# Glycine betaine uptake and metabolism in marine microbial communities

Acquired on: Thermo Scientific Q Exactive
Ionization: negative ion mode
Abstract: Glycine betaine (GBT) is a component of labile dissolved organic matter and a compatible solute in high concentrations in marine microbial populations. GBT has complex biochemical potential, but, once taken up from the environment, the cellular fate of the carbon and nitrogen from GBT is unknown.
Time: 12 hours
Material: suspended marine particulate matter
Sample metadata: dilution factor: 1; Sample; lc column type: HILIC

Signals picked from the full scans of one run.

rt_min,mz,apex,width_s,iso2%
5.63,131.035,3.3e5,11,-
5.63,84.008,2.2e5,23,-
5.63,186.078,1.9e5,16,-
5.65,325.185,1.2e5,20,-
5.66,115.039,1.3e5,45,-
5.70,154.087,1.4e5,25,-
5.70,146.965,1.3e5,33,-
5.71,112.998,8.9e4,6,-
5.76,129.091,1.3e5,15,-
5.79,61.027,3.0e5,27,-
5.79,100.039,1.2e5,11,-
5.79,141.001,1.1e5,15,-
5.79,281.249,9.1e4,7,-
5.81,186.078,2.5e5,8,-
5.82,294.904,1.5e5,9,-
5.82,112.984,1.0e5,5,-
5.82,131.070,1.0e5,8,-
5.84,82.029,5.4e5,7,-
5.84,92.024,4.7e5,9,-
5.84,81.045,4.5e5,6,-
5.84,136.051,4.4e5,6,-
5.84,123.055,4.2e5,6,-
5.84,134.035,4.1e5,6,-
5.84,68.013,3.8e5,9,-
5.84,163.062,3.8e5,17,-
5.84,111.055,3.8e5,5,-
5.84,105.045,3.8e5,11,-
5.84,148.051,3.7e5,13,-
5.84,150.066,3.5e5,10,-
5.84,133.051,3.1e5,11,-
5.84,124.051,3.0e5,7,-
5.84,157.051,2.8e5,8,-
5.84,110.035,2.8e5,8,-
5.84,171.067,2.6e5,10,-
5.84,122.035,2.6e5,9,-
5.84,213.074,2.6e5,14,-
5.84,147.067,2.6e5,8,-
5.84,114.019,2.6e5,9,-
5.84,107.024,2.3e5,9,-
5.84,138.066,2.1e5,6,-
5.84,95.024,2.0e5,21,-
5.84,96.056,1.9e5,10,-
5.84,61.998,1.9e5,18,-
5.84,99.019,1.8e5,19,-
5.84,92.049,1.7e5,23,-
5.84,239.140,1.6e5,78,-
5.87,172.007,3.3e5,19,-
5.88,60.979,4.3e5,7,-
5.88,325.185,1.5e5,22,-
5.88,146.072,9.3e4,7,-
5.90,121.051,3.7e5,11,-
5.90,117.928,1.8e5,68,-
5.91,135.065,2.1e5,13,-
5.91,227.988,2.1e5,43,-
5.93,146.024,1.1e5,4,-
5.95,129.091,1.2e5,7,-
5.95,87.008,9.5e4,7,-
5.98,171.138,2.5e5,91,-
6.01,105.935,1.0e5,14,-
6.04,137.940,1.5e5,62,-
6.04,186.078,1.2e5,7,-
6.06,141.000,8.9e4,10,-
6.09,114.935,5.3e5,7,-
6.09,111.019,2.0e5,39,-
6.09,229.145,1.6e5,18,-
6.09,146.024,1.4e5,9,-
6.09,294.904,1.0e5,14,-
6.10,227.989,1.2e5,10,-
6.10,95.979,1.2e5,6,-
6.12,82.040,5.6e5,4,-
6.12,61.017,3.4e5,15,-
6.12,111.055,1.8e5,7,-
6.12,114.019,1.2e5,6,-
6.12,112.998,1.2e5,24,-
6.13,61.017,2.3e5,16,-
6.13,129.091,1.7e5,37,-
6.15,60.967,4.3e5,15,-
6.15,227.982,1.6e5,16,-
6.15,283.637,9.7e4,10,-
6.16,61.005,2.4e5,8,-
6.16,152.002,1.1e5,29,-
6.21,227.985,1.9e5,57,-
6.23,60.957,3.4e5,51,-
6.23,325.185,1.2e5,44,-
6.24,164.035,1.9e5,53,-
6.26,213.074,2.1e5,19,-
6.26,154.087,1.1e5,35,-
6.27,61.027,3.4e5,23,-
6.27,115.075,3.4e5,85,-
6.29,60.976,1.4e5,11,-
6.29,194.905,1.2e5,28,-
6.30,60.979,2.0e5,27,-
6.32,65.013,4.8e5,19,-
6.32,92.024,3.7e5,5,-
6.32,136.051,2.5e5,8,-
6.32,92.049,1.2e5,10,-
6.33,112.985,1.6e5,8,-
6.35,145.051,5.0e5,6,-
6.35,131.035,2.6e5,5,-
6.35,148.051,2.4e5,12,-
6.35,146.024,1.5e5,8,-
6.37,61.002,4.5e5,4,-
6.37,60.974,1.5e5,18,-
6.40,102.055,1.0e5,13,-
6.41,114.935,4.8e5,4,-
6.41,336.327,9.3e4,13,-
6.46,188.939,2.7e5,136,-
6.47,214.080,1.8e5,35,-
6.49,114.935,5.0e5,6,-
6.49,60.979,2.9e5,29,-
6.51,136.051,3.0e5,12,-
6.51,68.013,2.6e5,20,-
6.51,159.067,2.3e5,7,-
6.51,111.055,2.1e5,18,-
6.51,95.024,1.6e5,8,-
6.52,294.904,1.7e5,31,-
6.54,82.040,5.2e5,12,-
6.54,61.006,2.3e5,25,-
6.54,110.035,1.6e5,20,-
6.54,138.066,1.4e5,21,-
6.55,61.027,2.8e5,21,-
6.55,114.019,1.3e5,9,-
6.55,125.035,1.1e5,9,-
6.59,114.935,5.0e5,7,-
6.60,281.249,1.2e5,11,-
6.63,166.957,1.4e5,41,-
6.63,80.916,1.0e5,9,-
6.63,92.049,9.1e4,5,-
6.65,227.980,2.0e5,29,-
6.65,137.940,1.4e5,7,-
6.65,146.024,1.0e5,6,-
6.68,61.027,3.2e5,7,-
6.68,60.974,1.7e5,10,-
6.71,154.087,1.2e5,15,-
6.73,80.011,1.7e5,106,-
6.73,140.965,1.3e5,31,-
6.73,105.935,1.1e5,16,-
6.74,114.935,4.7e5,10,-
6.74,246.930,1.6e5,51,-
6.77,82.040,5.4e5,18,-
6.77,68.013,3.7e5,4,-
6.77,82.029,3.5e5,8,-
6.77,228.932,3.2e5,43,-
6.77,61.027,3.1e5,66,-
6.77,99.019,2.4e5,29,-
6.81,237.124,5.7e5,147,-
6.82,146.965,1.2e5,24,-
6.84,148.051,3.0e5,16,-
6.84,123.055,2.4e5,8,-
6.84,175.062,2.1e5,12,-
6.84,162.078,1.7e5,8,-
6.84,122.035,1.7e5,20,-
6.84,198.078,1.7e5,10,-
6.84,194.905,1.6e5,8,-
6.84,177.078,1.6e5,13,-
6.84,108.056,1.3e5,8,-
6.84,202.073,1.2e5,8,-
6.84,165.078,1.2e5,6,-
6.85,131.035,5.6e5,5,-
6.85,130.040,4.7e5,8,-
6.85,92.024,4.6e5,20,-
6.85,120.056,4.6e5,8,-
6.85,186.078,3.8e5,7,-
6.85,171.067,3.7e5,6,-
6.85,121.051,3.7e5,14,-
6.85,163.062,3.5e5,6,-
6.85,118.040,3.4e5,11,-
6.85,105.045,3.4e5,9,-
6.85,133.051,3.2e5,15,-
6.85,134.035,3.0e5,8,-
6.85,157.051,2.9e5,10,-
6.85,150.066,2.8e5,17,-
6.85,159.067,2.7e5,9,-
6.85,147.067,2.3e5,8,-
6.85,90.009,2.2e5,6,-
6.85,173.083,2.0e5,7,-
6.85,144.056,1.9e5,20,-
6.85,213.089,1.7e5,8,-
6.85,189.078,1.7e5,13,-
6.85,172.062,1.3e5,10,-
6.85,96.056,1.2e5,10,-
6.85,92.049,1.1e5,8,-
6.87,136.051,4.0e5,7,-
6.87,124.051,2.1e5,40,-
6.87,146.072,1.9e5,10,-
6.87,95.024,1.9e5,8,-
6.87,123.901,1.7e5,27,-
6.87,114.019,1.6e5,36,-
6.87,162.067,1.5e5,19,-
6.88,114.935,4.4e5,7,-
6.88,61.003,3.9e5,9,-
6.88,65.997,2.0e5,10,-
6.93,61.003,5.1e5,8,-
6.93,61.017,2.5e5,18,-
6.95,65.013,4.7e5,19,-
6.95,138.066,2.5e5,13,-
6.96,122.967,2.0e5,161,-
6.98,126.997,5.4e5,8,-
7.04,114.935,5.4e5,11,-
7.04,227.202,1.3e5,25,-
7.07,165.019,2.9e5,122,-
7.07,144.957,1.4e5,8,-
7.07,103.998,1.1e5,35,-
7.12,227.982,1.7e5,8,-
7.12,125.994,1.5e5,26,-
7.12,186.965,1.3e5,30,-
7.14,146.973,1.9e5,11,-
7.14,79.956,1.4e5,29,-
7.14,111.019,1.1e5,8,-
7.15,88.003,7.9e4,8,-
7.17,131.035,3.6e5,5,-
7.17,126.986,3.3e5,24,-
7.17,186.078,2.3e5,6,-
7.17,177.078,1.5e5,10,-
7.17,213.088,9.4e4,10,-
7.18,92.049,1.0e5,8,-
7.20,65.013,4.8e5,8,-
7.20,252.938,1.3e5,26,-
7.21,61.017,2.3e5,20,-
7.21,161.045,7.3e4,9,-
7.25,121.028,2.7e5,50,-
7.25,227.980,2.2e5,23,-
7.25,106.980,1.1e5,19,-
7.26,99.019,1.6e5,11,-
7.28,145.051,4.1e5,11,-
7.28,229.145,1.4e5,11,-
7.29,144.957,1.3e5,12,-
7.29,209.969,1.0e5,11,-
7.29,336.328,9.1e4,6,-
7.31,114.935,4.1e5,9,-
7.31,164.035,2.4e5,24,-
7.32,140.965,1.6e5,24,-
7.32,239.140,1.3e5,15,-
7.35,147.067,2.2e5,9,-
7.35,72.992,1.0e5,8,-
7.37,61.005,2.0e5,23,-
7.39,120.056,4.1e5,10,-
7.39,105.045,4.1e5,6,-
7.39,60.967,2.6e5,8,-
7.39,157.012,7.5e4,9,-
7.40,180.958,2.0e5,53,-
7.40,80.011,1.3e5,16,-
7.42,156.942,8.8e4,13,-
7.43,92.049,1.3e5,21,-
7.43,103.998,9.1e4,16,-
7.45,114.019,1.6e5,21,-
7.48,163.896,1.4e5,5,-
7.48,89.023,1.2e5,9,-
7.49,114.935,4.6e5,6,-
7.51,102.055,1.0e5,20,-
7.52,213.074,1.9e5,9,-
7.57,148.051,5.7e5,6,-
7.57,105.045,5.2e5,5,-
7.57,92.024,5.1e5,12,-
7.57,171.067,5.0e5,6,-
7.57,163.062,5.0e5,6,-
7.57,114.935,4.4e5,4,-
7.57,121.051,4.4e5,6,-
7.57,118.040,4.3e5,10,-
7.57,123.055,4.3e5,5,-
7.57,157.051,4.2e5,4,-
7.57,150.067,4.1e5,6,-
7.57,136.051,3.8e5,11,-
7.57,159.067,3.6e5,7,-
7.57,110.035,3.4e5,7,-
7.57,81.045,3.4e5,6,-
7.57,147.067,3.0e5,5,-
7.57,133.051,2.7e5,17,-
7.57,198.078,2.6e5,6,-
7.57,111.055,2.1e5,23,-
7.57,122.035,1.8e5,9,-
7.57,227.201,8.7e4,6,-
7.59,60.980,4.0e5,6,-
7.59,284.733,1.6e5,20,-
7.59,218.896,1.3e5,5,-
7.62,171.847,1.8e5,20,-
7.62,176.849,1.7e5,17,-
7.63,222.765,2.7e5,56,-
7.63,306.679,2.4e5,55,-
7.63,235.911,1.7e5,16,-
7.63,215.129,1.1e5,14,-
7.65,60.957,3.3e5,37,-
7.66,220.767,1.8e5,11,-
7.66,223.894,1.8e5,22,-
7.68,181.842,2.5e5,22,-
7.68,263.740,2.1e5,14,-
7.68,146.024,1.4e5,9,-
7.69,304.681,2.6e5,56,-
7.69,60.974,1.6e5,8,-
7.69,178.848,1.3e5,22,-
7.71,260.741,4.8e5,13,-
7.71,114.935,4.1e5,17,-
7.71,299.686,4.1e5,50,-
7.72,392.820,2.8e5,24,-
7.72,227.977,2.0e5,38,-
7.74,160.842,5.6e5,19,-
7.74,65.013,4.0e5,12,-
7.74,158.844,3.1e5,17,-
7.74,60.979,2.7e5,7,-
7.74,61.005,2.5e5,21,-
7.74,99.019,2.4e5,18,-
7.74,370.647,2.1e5,18,-
7.74,130.040,1.8e5,10,-
7.75,283.130,5.4e5,18,-
7.75,224.763,2.3e5,44,-
7.75,390.822,2.1e5,30,-
7.75,298.687,1.6e5,26,-
7.75,365.650,1.3e5,9,-
7.77,162.840,2.8e5,20,-
7.77,219.898,1.6e5,22,-
7.77,130.086,9.2e4,6,-
7.79,364.649,2.2e5,22,-
7.79,286.731,1.6e5,23,-
7.79,129.038,1.0e5,9,-
7.80,221.896,3.1e5,20,-
7.80,80.922,2.6e5,5,-
7.80,179.844,2.4e5,23,-
7.82,167.851,3.3e5,37,-
7.82,367.648,1.5e5,24,-
7.82,129.091,9.7e4,5,-
7.83,301.889,2.7e5,15,-
7.85,296.689,2.1e5,21,-
7.85,302.683,2.1e5,56,-
7.85,366.648,2.0e5,24,-
7.86,307.678,2.0e5,33,-
7.86,303.887,1.8e5,15,-
7.86,362.651,1.3e5,18,-
7.88,169.849,4.7e5,55,-
7.88,340.848,2.0e5,18,-
7.89,368.648,2.4e5,16,-
7.89,139.016,1.9e5,11,-
7.91,145.051,5.7e5,6,-
7.91,121.051,4.5e5,10,-
7.91,118.040,3.9e5,6,-
7.91,171.067,3.8e5,4,-
7.91,130.040,3.7e5,6,-
7.91,157.051,3.7e5,5,-
7.91,96.911,2.9e5,12,-
7.91,94.913,2.3e5,18,-
7.91,61.998,1.9e5,15,-
7.91,110.035,1.4e5,9,-
7.94,60.978,2.1e5,18,-
7.94,227.974,2.1e5,72,-
7.94,218.896,1.7e5,18,-
7.94,114.019,1.1e5,21,-
7.96,122.084,2.7e5,13,-
7.96,204.009,9.5e4,10,-
7.97,176.849,8.2e4,5,-
7.97,178.071,8.1e4,6,-
7.99,61.027,3.0e5,19,-
8.02,184.085,3.6e5,15,-
8.03,99.019,8.1e4,9,-
8.06,141.001,1.5e5,51,-
8.06,159.067,9.5e4,4,-
8.11,171.138,2.2e5,31,-
8.11,94.913,2.1e5,8,-
8.11,157.012,7.8e4,10,-
8.14,171.847,1.5e5,29,-
8.15,163.062,3.0e5,10,-
8.15,68.013,2.0e5,12,-
8.15,81.045,2.0e5,16,-
8.17,131.083,1.7e5,11,-
8.17,220.767,1.3e5,11,-
8.18,186.078,2.1e5,22,-
8.18,301.889,1.6e5,8,-
8.18,61.991,1.2e5,11,-
8.20,112.998,1.4e5,10,-
8.21,227.972,1.8e5,16,-
8.21,60.978,1.6e5,5,-
8.23,80.011,1.7e5,34,-
8.23,129.091,9.7e4,8,-
8.24,60.979,3.3e5,9,-
8.24,61.027,3.2e5,29,-
8.24,163.896,1.5e5,16,-
8.26,213.074,2.3e5,8,-
8.27,151.062,1.9e5,25,-
8.27,124.051,1.9e5,5,-
8.27,159.067,1.6e5,5,-
8.27,95.024,1.6e5,8,-
8.27,111.055,1.5e5,32,-
8.27,88.003,9.6e4,7,-
8.27,114.019,9.4e4,14,-
8.37,61.998,2.0e5,16,-
8.37,214.081,1.9e5,31,-
8.37,96.969,1.1e5,7,-
8.38,215.129,2.2e5,10,-
8.38,137.940,1.1e5,20,-
8.42,122.967,9.6e4,13,-
8.43,90.970,4.5e5,58,-
8.43,61.017,2.5e5,30,-
8.43,165.894,1.8e5,23,-
8.43,112.998,1.4e5,19,-
8.45,130.040,2.8e5,14,-
8.45,118.040,2.4e5,7,-
8.45,157.051,1.5e5,7,-
8.46,164.035,1.9e5,51,-
8.46,139.016,1.5e5,15,-
8.46,188.939,1.2e5,14,-
8.48,339.905,3.4e5,32,-
8.48,140.965,2.5e5,15,-
